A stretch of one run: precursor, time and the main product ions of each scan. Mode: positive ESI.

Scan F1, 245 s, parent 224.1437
m=77.0411 h=15
m=81.0724 h=7
m=91.0528 h=16
m=93.0702 h=100
m=93.0930 h=12
m=103.0558 h=12
m=119.0443 h=10
m=121.0645 h=82
m=122.0697 h=15
m=135.0452 h=7
m=137.0593 h=8
m=165.0546 h=87
m=165.0769 h=15
m=166.0402 h=9
m=166.0647 h=15
m=167.0734 h=7
m=174.9807 h=8
m=178.1212 h=16

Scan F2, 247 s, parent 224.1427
m=79.0507 h=6
m=91.0545 h=33
m=92.0565 h=10
m=92.0641 h=9
m=93.0694 h=36
m=94.0708 h=6
m=103.0578 h=9
m=107.0488 h=10
m=119.0490 h=24
m=121.0654 h=37
m=127.0463 h=6
m=149.0232 h=11
m=162.9753 h=6
m=165.0546 h=100
m=170.0301 h=7
m=192.1045 h=6
m=212.9506 h=6
m=224.1388 h=16

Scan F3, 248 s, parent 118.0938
m=79.1024 h=27
m=80.0816 h=47
m=91.0546 h=100
m=100.0745 h=87

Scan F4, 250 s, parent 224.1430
m=91.0530 h=57
m=91.0615 h=18
m=93.0705 h=39
m=93.0811 h=23
m=93.1023 h=6
m=94.0753 h=6
m=105.0849 h=11
m=108.0235 h=11
m=120.0586 h=7
m=121.0647 h=53
m=122.0731 h=6
m=135.0487 h=8
m=146.9783 h=6
m=149.0232 h=8
m=165.0551 h=100
m=166.0666 h=9
m=181.9911 h=6
m=207.1535 h=6

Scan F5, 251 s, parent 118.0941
m=105.0538 h=75
m=111.0895 h=41
m=111.9868 h=100
m=112.0516 h=38
m=115.0514 h=81

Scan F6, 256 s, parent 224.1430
m=77.0390 h=10
m=79.0522 h=6
m=91.0547 h=37
m=93.0691 h=46
m=94.0716 h=8
m=95.0846 h=4
m=105.0444 h=3
m=119.0508 h=19
m=121.0644 h=43
m=122.0692 h=13
m=137.0611 h=3
m=156.9964 h=3
m=161.9899 h=4
m=165.0559 h=100
m=166.0592 h=9
m=166.0777 h=3
m=205.1117 h=4
m=222.1100 h=6

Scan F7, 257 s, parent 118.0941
m=94.0337 h=54
m=106.1156 h=100

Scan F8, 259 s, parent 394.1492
m=119.0326 h=26
m=130.0497 h=100
m=138.0881 h=26
m=155.1089 h=30
m=175.0379 h=86
m=203.1193 h=27
m=204.0832 h=44
m=222.0507 h=28
m=224.9356 h=42
m=248.0535 h=50
m=249.0613 h=38
m=260.0215 h=26
m=263.1308 h=39
m=265.0802 h=37
m=303.1269 h=27
m=346.0280 h=28
m=376.1212 h=34
m=377.1119 h=27

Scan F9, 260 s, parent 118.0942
m=84.0770 h=31
m=84.9368 h=46
m=87.9900 h=18
m=91.0517 h=31
m=105.0177 h=43
m=105.0381 h=42
m=118.0976 h=100

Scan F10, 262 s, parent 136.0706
m=94.0471 h=10
m=94.0574 h=13
m=105.0366 h=15
m=110.0560 h=18
m=117.9262 h=5
m=118.9675 h=9
m=119.0346 h=100
m=119.0462 h=20
m=120.0385 h=13

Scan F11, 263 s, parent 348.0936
m=136.0617 h=100
m=137.0610 h=8
m=137.0754 h=7
m=156.1000 h=6
m=161.0774 h=5
m=165.0052 h=14
m=174.8936 h=5
m=228.0305 h=6
m=234.0171 h=5
m=240.0482 h=6
m=245.0763 h=6
m=260.1079 h=6
m=263.0666 h=6
m=266.9041 h=5
m=284.9239 h=10
m=285.0802 h=5
m=290.0865 h=8
m=348.0985 h=5

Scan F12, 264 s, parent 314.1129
m=97.0280 h=30
m=98.0324 h=5
m=119.0354 h=5
m=136.0612 h=100
m=137.0645 h=5
m=143.0153 h=4
m=164.0562 h=14
m=178.0717 h=6
m=278.0691 h=6
m=296.0861 h=7

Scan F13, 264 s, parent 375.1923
m=129.0688 h=17
m=130.0664 h=9
m=146.0944 h=8
m=156.0818 h=42
m=167.0677 h=9
m=168.0761 h=11
m=168.0845 h=12
m=170.0886 h=11
m=183.0912 h=100
m=183.1184 h=11
m=185.1046 h=45
m=186.1114 h=27
m=229.1051 h=17
m=230.0997 h=15
m=231.1128 h=9
m=246.1230 h=34
m=331.1797 h=16
m=358.1349 h=12

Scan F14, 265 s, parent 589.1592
m=121.0786 h=30
m=136.0620 h=20
m=161.0250 h=21
m=226.0053 h=57
m=235.9889 h=20
m=248.9942 h=32
m=250.0005 h=100
m=250.1215 h=40
m=268.1042 h=22
m=275.0176 h=25
m=276.9863 h=27
m=340.0317 h=59
m=341.0231 h=19
m=341.0403 h=21
m=342.0401 h=22
m=357.0369 h=32
m=393.0504 h=24
m=429.8784 h=24

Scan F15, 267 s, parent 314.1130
m=97.0286 h=31
m=119.0371 h=5
m=136.0619 h=100
m=137.0472 h=5
m=137.0660 h=9
m=164.0569 h=16
m=178.0737 h=7
m=179.0346 h=5
m=250.0921 h=4
m=296.0832 h=11

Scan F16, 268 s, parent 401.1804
m=100.0822 h=17
m=117.0617 h=16
m=126.0596 h=17
m=130.0489 h=30
m=137.0694 h=21
m=166.0876 h=17
m=208.0622 h=22
m=211.0516 h=17
m=222.0791 h=70
m=228.0721 h=18
m=280.1110 h=21
m=282.0075 h=18
m=299.7170 h=20
m=317.1164 h=98
m=344.0603 h=17
m=348.8015 h=20
m=365.1351 h=100
m=383.1422 h=32

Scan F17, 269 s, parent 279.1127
m=135.9448 h=27
m=136.9553 h=37
m=149.0231 h=100
m=149.0372 h=23
m=150.0294 h=18
m=153.9552 h=23
m=158.9739 h=40
m=167.0330 h=13
m=174.0656 h=13
m=176.9860 h=82
m=177.9838 h=14
m=178.9932 h=22
m=179.0045 h=17
m=194.9962 h=17
m=196.0582 h=20
m=202.9987 h=37
m=219.0531 h=17
m=238.0341 h=13

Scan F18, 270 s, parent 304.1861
m=102.0505 h=5
m=143.0427 h=5
m=159.0806 h=5
m=160.1036 h=5
m=170.0810 h=6
m=171.0880 h=16
m=200.0890 h=7
m=201.1042 h=100
m=201.1288 h=11
m=201.1388 h=8
m=202.1053 h=29
m=202.1222 h=6
m=203.1053 h=9
m=203.9820 h=5
m=204.9451 h=6
m=254.8806 h=5
m=260.1770 h=34
m=261.1776 h=28

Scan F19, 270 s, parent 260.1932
m=82.0675 h=33
m=119.1011 h=20
m=129.1000 h=30
m=130.0494 h=60
m=141.9581 h=21
m=153.9538 h=19
m=159.9733 h=100
m=162.9722 h=37
m=166.0577 h=30
m=176.1169 h=26
m=176.9852 h=72
m=177.9953 h=30
m=179.0090 h=19
m=187.0126 h=19
m=201.1009 h=30
m=202.9966 h=32
m=215.1343 h=21
m=222.0256 h=21

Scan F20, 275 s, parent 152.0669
m=83.0498 h=9
m=107.0361 h=12
m=109.0551 h=9
m=110.0347 h=90
m=110.0641 h=6
m=110.1042 h=3
m=111.0411 h=8
m=119.9698 h=7
m=128.0469 h=28
m=134.0459 h=17
m=135.0287 h=100
m=136.0332 h=14
m=136.0611 h=6

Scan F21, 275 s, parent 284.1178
m=110.0350 h=9
m=128.0448 h=4
m=135.0298 h=10
m=152.0574 h=100
m=153.0414 h=24
m=153.0600 h=11

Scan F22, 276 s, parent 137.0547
m=82.0387 h=46
m=82.0526 h=30
m=84.0784 h=26
m=91.0546 h=29
m=94.0411 h=30
m=107.0496 h=29
m=107.0829 h=49
m=108.0530 h=33
m=110.0347 h=100
m=110.0673 h=47
m=119.0359 h=97
m=119.0477 h=36
m=120.0134 h=9
m=128.9584 h=36
m=133.0283 h=37
m=135.0327 h=24
m=135.0452 h=37

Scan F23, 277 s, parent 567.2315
m=138.0504 h=4
m=152.0571 h=100
m=153.0616 h=12
m=284.0824 h=7
m=284.1017 h=28
m=284.1246 h=5
m=284.1457 h=5
m=285.1108 h=6
m=417.4453 h=3

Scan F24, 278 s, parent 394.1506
m=106.0643 h=27
m=146.0593 h=25
m=148.0745 h=23
m=149.0215 h=47
m=163.0817 h=33
m=175.0392 h=100
m=175.0839 h=25
m=176.0475 h=24
m=176.0694 h=44
m=202.0517 h=51
m=203.0821 h=49
m=217.9061 h=28
m=220.0592 h=40
m=221.0898 h=34
m=230.0460 h=30
m=247.0729 h=36
m=248.0583 h=95
m=249.0576 h=29

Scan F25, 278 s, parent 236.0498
m=118.0892 h=23
m=125.0001 h=100
m=127.0722 h=22
m=127.9296 h=21
m=129.1010 h=26
m=130.9828 h=26
m=132.0907 h=20
m=133.1007 h=24
m=149.0631 h=41
m=158.9725 h=28
m=170.9462 h=21
m=173.0603 h=21
m=175.0455 h=24
m=176.9973 h=22
m=179.0707 h=55
m=193.0371 h=26
m=193.0967 h=21
m=212.9708 h=25

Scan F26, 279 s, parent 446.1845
m=142.0795 h=5
m=152.0573 h=100
m=152.0933 h=7
m=153.0397 h=7
m=153.0552 h=11
m=178.0436 h=5
m=213.1394 h=13
m=215.0827 h=6
m=216.0154 h=4
m=220.0774 h=4
m=251.9903 h=4
m=267.0367 h=4
m=286.8794 h=4
m=302.0378 h=4
m=389.1390 h=12
m=403.1932 h=8
m=418.8571 h=4
m=441.6830 h=4

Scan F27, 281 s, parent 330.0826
m=97.0261 h=7
m=136.0603 h=100
m=137.0683 h=8
m=156.0618 h=8
m=159.9642 h=8
m=161.1357 h=8
m=174.0949 h=8
m=185.0708 h=8
m=201.0892 h=9
m=210.9827 h=8
m=212.1182 h=8
m=218.0676 h=8
m=240.9075 h=9
m=251.9490 h=8
m=253.1362 h=8
m=257.1169 h=9
m=269.0894 h=8
m=269.8332 h=9

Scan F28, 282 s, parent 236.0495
m=84.0433 h=27
m=87.0648 h=32
m=91.0546 h=28
m=96.0799 h=27
m=104.0630 h=27
m=115.0547 h=27
m=125.0020 h=100
m=133.0672 h=64
m=149.0579 h=46
m=153.0007 h=80
m=161.0638 h=28
m=172.0869 h=29
m=175.0172 h=29
m=176.9841 h=46
m=177.0543 h=58
m=193.0330 h=65
m=194.9944 h=76
m=199.9962 h=45

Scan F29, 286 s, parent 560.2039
m=84.0446 h=8
m=128.0158 h=9
m=156.0125 h=100
m=164.0220 h=7
m=181.0595 h=9
m=182.0264 h=25
m=210.0177 h=12
m=248.0329 h=11
m=269.0616 h=17
m=302.0791 h=19
m=356.0924 h=26
m=413.1176 h=8
m=429.1075 h=9
m=431.1248 h=65
m=432.1268 h=11
m=485.1395 h=8
m=542.1561 h=28
m=543.1609 h=10

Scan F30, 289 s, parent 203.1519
m=86.0621 h=5
m=102.9416 h=4
m=104.0739 h=4
m=119.0861 h=4
m=130.0594 h=5
m=132.9709 h=7
m=136.9608 h=4
m=140.1069 h=100
m=141.0959 h=4
m=141.1123 h=13
m=158.1147 h=5
m=160.1191 h=4
m=169.0819 h=5
m=170.0826 h=4
m=186.1144 h=73
m=186.1415 h=10
m=187.1113 h=10
m=187.1529 h=6

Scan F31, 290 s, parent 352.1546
m=86.0061 h=10
m=94.0647 h=14
m=121.0778 h=15
m=130.0501 h=8
m=170.0906 h=8
m=189.0452 h=13
m=220.0614 h=10
m=221.0756 h=9
m=231.0564 h=34
m=233.0781 h=14
m=249.0706 h=60
m=250.1172 h=50
m=274.0956 h=9
m=275.1103 h=12
m=290.1332 h=48
m=308.1428 h=100
m=308.1805 h=8
m=309.1472 h=24

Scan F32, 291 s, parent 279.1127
m=121.0318 h=26
m=135.9447 h=20
m=136.9541 h=27
m=148.9885 h=52
m=149.0228 h=100
m=153.9576 h=79
m=154.9657 h=35
m=156.0066 h=34
m=176.9846 h=88
m=177.9853 h=20
m=178.9965 h=43
m=194.9963 h=32
m=195.9989 h=24
m=201.0489 h=22
m=203.0048 h=27
m=219.0577 h=41
m=236.0378 h=20
m=279.1109 h=39

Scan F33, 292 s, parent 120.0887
m=91.0463 h=5
m=91.0543 h=15
m=92.0571 h=6
m=93.0700 h=4
m=95.0480 h=4
m=102.0466 h=4
m=103.0541 h=100
m=104.0575 h=13
m=118.0854 h=3

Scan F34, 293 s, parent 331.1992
m=93.0713 h=3
m=103.0551 h=11
m=107.0477 h=4
m=120.0813 h=100
m=121.0848 h=4
m=131.0493 h=5
m=166.0865 h=76
m=166.1128 h=4
m=167.0897 h=6
m=185.1105 h=5
m=186.1149 h=8
m=331.1991 h=4

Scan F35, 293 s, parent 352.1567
m=87.0848 h=18
m=100.0747 h=26
m=118.0854 h=47
m=120.0803 h=66
m=170.0806 h=49
m=170.0898 h=31
m=188.0668 h=74
m=220.0681 h=40
m=231.0618 h=42
m=233.0621 h=27
m=234.0850 h=37
m=249.0585 h=43
m=250.1165 h=26
m=275.1102 h=40
m=290.1300 h=59
m=291.9917 h=19
m=308.1437 h=100
m=310.1378 h=23

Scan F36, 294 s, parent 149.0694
m=78.0427 h=6
m=78.0805 h=10
m=78.9963 h=7
m=79.0535 h=16
m=80.0734 h=9
m=84.0461 h=8
m=90.9027 h=9
m=95.0458 h=8
m=97.0065 h=8
m=102.0490 h=8
m=103.0540 h=100
m=104.0458 h=6
m=104.0546 h=17
m=105.0852 h=8
m=107.0623 h=9
m=121.0301 h=9
m=121.9717 h=7
m=123.9663 h=8

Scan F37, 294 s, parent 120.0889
m=91.0546 h=21
m=93.0697 h=10
m=102.0462 h=3
m=103.0543 h=100
m=104.0583 h=11
m=118.0657 h=4

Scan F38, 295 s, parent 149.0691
m=71.1043 h=4
m=77.0389 h=15
m=79.0543 h=52
m=91.0560 h=32
m=92.0565 h=9
m=93.0721 h=13
m=95.0488 h=10
m=103.0541 h=100
m=104.0597 h=54
m=107.0575 h=10
m=110.1042 h=8
m=121.0293 h=17
m=121.0385 h=6
m=121.0638 h=11
m=121.0739 h=14
m=127.1050 h=5
m=131.0459 h=11

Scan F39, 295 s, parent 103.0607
m=81.0338 h=100
m=95.0473 h=44

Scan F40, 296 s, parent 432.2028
m=103.0549 h=6
m=120.0808 h=50
m=120.0928 h=8
m=121.0830 h=4
m=122.0604 h=6
m=149.0593 h=6
m=159.0914 h=4
m=166.0868 h=100
m=167.0965 h=5
m=167.1101 h=6
m=185.9006 h=3
m=187.0859 h=5
m=249.0886 h=21
m=249.1093 h=8
m=267.1148 h=5
m=271.9471 h=3
m=319.1570 h=3
m=385.0790 h=5

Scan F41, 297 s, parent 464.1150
m=136.0606 h=7
m=136.0637 h=7
m=143.0293 h=4
m=143.0325 h=6
m=162.0772 h=25
m=163.0777 h=4
m=188.0558 h=8
m=192.0510 h=25
m=206.0642 h=4
m=234.0579 h=11
m=252.0731 h=100
m=253.0761 h=16
m=464.1106 h=3

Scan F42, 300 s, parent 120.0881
m=79.9570 h=7
m=91.0565 h=19
m=92.0624 h=8
m=101.9284 h=4
m=103.0538 h=100
m=103.0785 h=10
m=104.0567 h=16
m=113.9899 h=3
m=118.0626 h=9
m=118.0865 h=68
m=118.1008 h=12
m=118.1308 h=5

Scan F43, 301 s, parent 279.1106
m=107.0044 h=16
m=118.9445 h=23
m=135.9458 h=26
m=136.9527 h=21
m=149.0231 h=100
m=153.9550 h=41
m=154.9632 h=40
m=158.9757 h=15
m=162.9707 h=17
m=176.9855 h=82
m=176.9965 h=41
m=178.9971 h=20
m=194.9947 h=14
m=196.0067 h=14
m=203.0009 h=24
m=219.0561 h=54
m=236.0325 h=18
m=238.0513 h=19

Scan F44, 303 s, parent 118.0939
m=76.0193 h=28
m=91.0575 h=19
m=92.0492 h=26
m=102.0536 h=32
m=103.0567 h=100
m=106.9451 h=20
m=107.0211 h=33
m=111.9835 h=21

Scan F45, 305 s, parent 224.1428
m=91.0547 h=62
m=93.0682 h=60
m=94.0678 h=12
m=95.0455 h=16
m=103.0527 h=22
m=106.0650 h=20
m=119.0473 h=22
m=121.0675 h=50
m=134.0582 h=17
m=145.0749 h=11
m=162.0549 h=17
m=163.0391 h=47
m=163.0535 h=19
m=165.0535 h=100
m=167.0319 h=14
m=180.0625 h=40
m=181.0986 h=15
m=209.0457 h=36

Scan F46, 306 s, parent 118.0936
m=88.9373 h=80
m=99.9551 h=90
m=101.9624 h=100
m=103.0582 h=100
m=111.9884 h=73

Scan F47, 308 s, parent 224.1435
m=81.0338 h=10
m=91.0554 h=36
m=91.0692 h=10
m=93.0692 h=55
m=103.0559 h=21
m=105.0750 h=15
m=107.0498 h=16
m=119.0530 h=42
m=121.0632 h=85
m=133.0689 h=10
m=145.9298 h=10
m=163.0404 h=19
m=165.0525 h=100
m=166.0521 h=13
m=179.0992 h=12
m=180.0695 h=18
m=197.0156 h=12
m=222.1141 h=22

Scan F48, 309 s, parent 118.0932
m=103.0582 h=100
m=113.9621 h=77
m=114.0422 h=77

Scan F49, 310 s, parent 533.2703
m=167.0708 h=17
m=180.0849 h=9
m=182.0910 h=10
m=211.0873 h=60
m=212.1110 h=21
m=224.0951 h=12
m=225.1075 h=14
m=240.1104 h=25
m=241.1001 h=20
m=258.1254 h=24
m=270.1239 h=13
m=368.1731 h=9
m=369.1603 h=19
m=369.1766 h=19
m=386.1792 h=31
m=386.1825 h=35
m=515.2254 h=100
m=516.2266 h=23

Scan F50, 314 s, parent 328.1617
m=103.0512 h=9
m=105.0688 h=7
m=117.0594 h=14
m=120.0817 h=17
m=130.0637 h=9
m=132.0799 h=21
m=132.0823 h=20
m=144.0802 h=9
m=166.0875 h=14
m=178.0847 h=30
m=264.1255 h=41
m=274.1245 h=8
m=292.1136 h=47
m=293.1138 h=8
m=310.1275 h=100
m=311.1340 h=13
m=326.1623 h=9
m=326.1772 h=7

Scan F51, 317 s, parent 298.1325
m=84.0784 h=10
m=84.0910 h=9
m=119.0594 h=9
m=147.0099 h=11
m=149.0793 h=9
m=166.0721 h=100
m=166.0979 h=20
m=173.1408 h=11
m=175.0901 h=9
m=179.9997 h=10
m=185.0146 h=10
m=186.9352 h=9
m=216.1054 h=10
m=236.9394 h=9
m=277.0322 h=13
m=285.1164 h=10
m=289.1474 h=9
m=296.2036 h=26

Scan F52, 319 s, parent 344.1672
m=84.0432 h=73
m=85.0476 h=38
m=86.0579 h=67
m=130.0499 h=29
m=130.0607 h=24
m=167.0821 h=28
m=170.0802 h=100
m=187.1085 h=36
m=195.0740 h=62
m=197.0948 h=58
m=215.1006 h=45
m=223.0712 h=70
m=233.1118 h=60
m=241.0799 h=98
m=241.0941 h=29
m=280.1279 h=42
m=326.1324 h=62
m=326.1886 h=31

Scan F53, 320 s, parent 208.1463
m=84.0447 h=15
m=86.9406 h=15
m=90.9027 h=16
m=97.0050 h=20
m=103.0426 h=18
m=103.0597 h=19
m=106.0321 h=17
m=107.0480 h=33
m=107.9496 h=24
m=110.0512 h=21
m=115.0169 h=14
m=115.0777 h=15
m=116.0932 h=15
m=130.0681 h=19
m=138.9782 h=15
m=149.0609 h=100
m=166.0383 h=18
m=191.0769 h=15

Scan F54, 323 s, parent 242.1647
m=83.0652 h=14
m=89.0442 h=14
m=102.9681 h=14
m=104.1067 h=13
m=123.0884 h=16
m=127.0514 h=100
m=145.0362 h=13
m=148.0857 h=19
m=155.0594 h=13
m=159.9659 h=29
m=165.0810 h=16
m=182.0986 h=13
m=189.9908 h=13
m=190.9563 h=15
m=190.9690 h=15
m=195.0822 h=12
m=217.0922 h=15
m=225.2191 h=15

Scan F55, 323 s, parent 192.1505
m=80.0570 h=8
m=86.0593 h=5
m=89.0397 h=13
m=103.0535 h=5
m=104.8907 h=5
m=105.0703 h=87
m=106.0703 h=15
m=107.0515 h=41
m=122.0341 h=16
m=133.0649 h=100
m=133.0845 h=13
m=134.0845 h=5
m=135.0452 h=51
m=135.0808 h=5
m=137.0468 h=5
m=176.1084 h=6
m=176.1348 h=5
m=178.1315 h=5

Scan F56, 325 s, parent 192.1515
m=77.0398 h=4
m=79.0534 h=4
m=89.0324 h=9
m=89.0442 h=4
m=89.9609 h=4
m=90.0458 h=6
m=103.0620 h=8
m=105.0702 h=79
m=105.0937 h=4
m=106.0749 h=13
m=107.0478 h=12
m=117.0419 h=4
m=119.0577 h=4
m=133.0661 h=100
m=133.0767 h=13
m=135.0437 h=46
m=148.0735 h=4
m=165.0161 h=5

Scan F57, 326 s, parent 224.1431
m=77.0391 h=14
m=79.0518 h=20
m=82.0651 h=8
m=89.0384 h=8
m=91.0529 h=19
m=93.0695 h=35
m=94.0736 h=26
m=103.0533 h=21
m=121.0664 h=56
m=122.0688 h=10
m=142.0540 h=11
m=163.0389 h=12
m=164.0412 h=15
m=165.0530 h=100
m=166.0591 h=12
m=178.1151 h=8
m=215.0872 h=8
m=222.1055 h=9

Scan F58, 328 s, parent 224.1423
m=90.0436 h=13
m=91.0536 h=50
m=91.0699 h=15
m=93.0697 h=64
m=93.0934 h=6
m=103.0583 h=14
m=118.0634 h=12
m=119.0487 h=20
m=120.0536 h=7
m=121.0659 h=19
m=122.0649 h=16
m=134.0964 h=21
m=153.0378 h=7
m=156.0771 h=7
m=161.1124 h=8
m=163.0400 h=13
m=165.0556 h=100
m=194.9839 h=7

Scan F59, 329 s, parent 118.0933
m=72.2500 h=19
m=75.1914 h=19
m=94.0114 h=100

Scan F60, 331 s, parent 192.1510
m=79.0575 h=6
m=81.0324 h=5
m=89.0393 h=9
m=90.0496 h=5
m=103.0555 h=7
m=105.0704 h=63
m=106.0768 h=10
m=107.0467 h=11
m=122.0386 h=5
m=133.0659 h=100
m=133.0952 h=5
m=134.0672 h=12
m=135.0440 h=24
m=174.0909 h=4

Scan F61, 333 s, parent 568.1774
m=130.0480 h=12
m=131.0485 h=12
m=168.0174 h=14
m=170.0268 h=11
m=177.0328 h=71
m=185.0357 h=18
m=211.0728 h=11
m=231.0410 h=36
m=231.0652 h=13
m=235.0189 h=10
m=243.0430 h=38
m=306.0753 h=26
m=421.0814 h=39
m=422.0934 h=18
m=423.0973 h=10
m=475.0937 h=13
m=550.1320 h=100
m=551.1394 h=14

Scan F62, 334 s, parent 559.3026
m=104.0489 h=9
m=121.0750 h=19
m=232.1070 h=58
m=237.0054 h=8
m=250.1208 h=100
m=250.1566 h=13
m=250.1736 h=8
m=295.9287 h=8
m=310.1520 h=46
m=310.1986 h=8
m=312.1501 h=10
m=331.1059 h=8
m=369.1576 h=8
m=427.2103 h=9
m=476.3438 h=8
m=487.6697 h=9
m=496.9389 h=9
m=515.7773 h=9

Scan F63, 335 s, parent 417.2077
m=142.0631 h=24
m=146.0612 h=29
m=158.0628 h=38
m=161.0192 h=25
m=170.0847 h=24
m=176.0780 h=28
m=188.0441 h=25
m=195.0716 h=25
m=196.0784 h=24
m=212.1097 h=44
m=229.0558 h=26
m=232.0822 h=27
m=288.1365 h=100
m=289.7308 h=30
m=315.1767 h=26
m=320.6822 h=26
m=327.2259 h=27
m=388.1402 h=25

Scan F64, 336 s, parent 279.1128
m=114.9835 h=15
m=121.0751 h=36
m=136.9534 h=20
m=148.9906 h=27
m=149.0244 h=100
m=149.0347 h=29
m=150.0283 h=13
m=153.9575 h=31
m=162.9734 h=14
m=176.9835 h=83
m=179.0000 h=47
m=194.9932 h=14
m=196.0053 h=19
m=197.0124 h=19
m=202.0474 h=15
m=219.0588 h=32
m=236.0377 h=20
m=250.1260 h=18

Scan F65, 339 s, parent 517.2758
m=121.0766 h=39
m=130.0494 h=3
m=187.0869 h=6
m=232.1084 h=26
m=233.0925 h=7
m=233.1093 h=4
m=250.1187 h=100
m=251.1213 h=12

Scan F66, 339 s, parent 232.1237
m=84.0450 h=8
m=85.0287 h=100
m=86.0352 h=9
m=130.0655 h=8
m=144.1009 h=5
m=158.0602 h=4
m=159.0709 h=3
m=173.0802 h=30
m=174.0837 h=4
m=187.1061 h=4

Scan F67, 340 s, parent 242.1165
m=79.0276 h=62
m=83.0624 h=69
m=84.0812 h=57
m=103.0457 h=79
m=104.0646 h=64
m=116.0816 h=62
m=130.0490 h=67
m=134.0951 h=60
m=145.0638 h=88
m=162.9656 h=62
m=175.0820 h=100
m=180.0654 h=74
m=185.0688 h=76
m=195.0673 h=60
m=197.0801 h=69
m=198.0548 h=93
m=206.0819 h=60
m=225.0468 h=60

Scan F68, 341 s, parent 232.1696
m=85.0281 h=100
m=86.0316 h=12
m=173.0805 h=26

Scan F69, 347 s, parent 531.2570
m=121.0792 h=29
m=167.0695 h=23
m=186.1010 h=19
m=187.1278 h=23
m=233.1007 h=31
m=235.9908 h=20
m=250.1183 h=100
m=259.1139 h=23
m=267.1393 h=19
m=291.0822 h=19
m=332.1206 h=20
m=384.1708 h=31
m=399.1805 h=19
m=404.9851 h=21
m=427.0710 h=19
m=451.7063 h=25
m=455.9523 h=20
m=502.1910 h=20

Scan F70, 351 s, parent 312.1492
m=87.0577 h=13
m=93.0580 h=12
m=115.0531 h=13
m=121.0756 h=12
m=136.0560 h=20
m=150.0772 h=13
m=180.0854 h=100
m=182.0945 h=15
m=193.1669 h=14
m=211.1073 h=12
m=213.1764 h=15
m=219.0884 h=12
m=243.9776 h=16
m=249.1625 h=14
m=255.0958 h=15
m=255.1227 h=12
m=273.0237 h=13
m=282.1233 h=19

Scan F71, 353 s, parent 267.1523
m=87.0448 h=18
m=92.0521 h=18
m=121.0672 h=100
m=122.0727 h=35
m=130.0624 h=26
m=131.0512 h=20
m=133.9604 h=19
m=136.0611 h=37
m=137.0432 h=18
m=137.0586 h=25
m=138.0594 h=30
m=138.0918 h=19
m=176.1105 h=26
m=194.0637 h=19
m=204.1024 h=32
m=221.1279 h=22
m=250.1056 h=50
m=250.8277 h=21

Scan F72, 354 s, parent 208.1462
m=70.0856 h=10
m=91.0531 h=18
m=91.0648 h=23
m=93.0358 h=16
m=93.0772 h=19
m=97.0276 h=20
m=107.0481 h=19
m=139.8658 h=8
m=147.0267 h=13
m=149.0579 h=100
m=149.0612 h=92
m=154.0945 h=17
m=163.0907 h=24
m=164.0873 h=18
m=165.0338 h=18
m=176.1470 h=16
m=190.0710 h=16

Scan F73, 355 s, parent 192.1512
m=77.0371 h=5
m=89.0389 h=17
m=90.9465 h=6
m=103.0582 h=5
m=105.0460 h=9
m=105.0698 h=72
m=105.0852 h=9
m=106.0725 h=17
m=107.0512 h=13
m=118.9692 h=6
m=119.0427 h=7
m=133.0643 h=100
m=134.0710 h=25
m=135.0460 h=47
m=153.0568 h=5
m=158.0820 h=5
m=172.0809 h=7
m=192.1492 h=7

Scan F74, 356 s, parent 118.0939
m=83.9325 h=76
m=87.0034 h=100
m=107.9480 h=79
m=113.0943 h=27
